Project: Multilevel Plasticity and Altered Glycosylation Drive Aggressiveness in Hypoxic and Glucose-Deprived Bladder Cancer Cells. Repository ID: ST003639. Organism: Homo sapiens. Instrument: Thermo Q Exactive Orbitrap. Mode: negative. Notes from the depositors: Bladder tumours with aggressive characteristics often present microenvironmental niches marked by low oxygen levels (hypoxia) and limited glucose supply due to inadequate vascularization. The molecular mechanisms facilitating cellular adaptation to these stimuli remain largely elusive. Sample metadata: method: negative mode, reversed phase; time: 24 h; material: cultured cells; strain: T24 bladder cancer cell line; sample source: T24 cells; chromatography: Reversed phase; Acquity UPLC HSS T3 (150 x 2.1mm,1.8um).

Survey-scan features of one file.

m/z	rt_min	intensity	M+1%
151.0142	12.69	5.1e4	-
116.8940	12.69	5.0e4	-
226.8702	12.71	1.4e5	-
160.9350	12.71	9.2e4	-
233.8492	12.71	6.0e4	-
95.9513	12.74	1.5e5	-
506.6982	12.74	1.0e5	-
390.7117	12.74	9.7e4	-
89.9467	12.74	6.6e4	-
216.8540	12.74	5.9e4	-
260.8305	12.74	5.8e4	-
135.9514	12.74	5.8e4	-
369.8795	12.74	4.7e4	-
143.9061	12.76	1.3e5	-
352.7557	12.76	1.1e5	-
347.2273	12.76	1.1e5	-
215.9102	12.76	9.8e4	-
178.8769	12.76	8.0e4	-
247.8828	12.76	6.8e4	-
175.8813	12.76	5.3e4	-
169.0265	12.76	4.7e4	-
258.8348	12.78	5.8e5	-
342.7654	12.78	5.5e5	-
137.9319	12.78	1.1e5	-
358.7396	12.78	1.1e5	-
307.9949	12.78	7.9e4	-
521.2154	12.78	5.3e4	-
90.0267	12.78	5.1e4	-
201.8766	12.80	5.7e5	-
425.2596	12.80	2.6e5	30
224.0217	12.80	1.7e5	-
141.9370	12.80	1.2e5	-
136.9416	12.80	9.1e4	-
156.9910	12.80	6.9e4	-
322.7792	12.80	5.5e4	-
288.8113	12.82	6.1e5	-
81.9520	12.82	5.9e5	-
112.9541	12.82	4.8e5	-
139.9374	12.82	4.7e5	-
111.9463	12.82	4.3e5	-
176.8727	12.82	3.2e5	-
310.7933	12.82	3.0e5	-
133.9440	12.82	2.9e5	-
97.9116	12.82	2.8e5	-
208.8536	12.82	2.3e5	-
374.7377	12.82	2.1e5	-
109.9411	12.82	2.1e5	-
320.7834	12.82	2.0e5	-
207.8457	12.82	1.9e5	-
147.8924	12.82	1.8e5	-
344.7611	12.82	1.8e5	-
138.9402	12.82	1.6e5	-
240.8259	12.82	1.3e5	-
203.8725	12.82	1.2e5	-
493.6906	12.82	1.1e5	-
127.9264	12.82	1.1e5	-
81.9605	12.82	9.7e4	-
116.9233	12.82	7.7e4	-
110.9748	12.82	6.9e4	-
248.8445	12.82	6.2e4	-
461.2674	12.82	5.9e4	-
907.5374	12.82	5.6e4	-
182.9799	12.82	4.8e4	-
406.7098	12.84	1.0e5	-
238.8344	12.84	6.2e4	-
459.3286	12.84	5.7e4	-
152.0347	12.84	5.6e4	-
151.9476	12.87	1.9e5	-
463.2151	12.87	1.8e5	-
228.8580	12.87	1.4e5	-
143.8543	12.87	1.3e5	-
376.7334	12.87	9.3e4	-
111.9365	12.87	8.0e4	-
493.2202	12.87	7.1e4	-
146.8962	12.87	6.0e4	-
107.9194	12.87	5.7e4	-
901.5351	12.89	3.0e5	52
80.9641	12.89	2.1e5	-
143.8562	12.89	9.2e4	-
156.0184	12.89	8.7e4	-
335.2272	12.89	6.7e4	-
111.0021	12.89	5.5e4	-
153.0047	12.89	5.2e4	-
478.7115	12.91	9.7e4	-
80.9556	12.91	9.0e4	-
79.9372	12.91	7.5e4	-
230.9867	12.91	6.0e4	-
165.9055	12.91	5.7e4	-
131.0231	12.91	5.4e4	-
225.8658	12.93	3.8e5	-
143.9068	12.93	1.5e5	-
155.0013	12.93	1.3e5	-
182.9852	12.93	1.1e5	-
722.5164	12.93	9.9e4	-
463.7165	12.93	8.2e4	-
833.5218	12.93	7.8e4	-
928.5545	12.93	6.7e4	-
80.9738	12.93	5.8e4	-
246.8487	12.95	3.3e5	-
224.8574	12.95	1.5e5	-
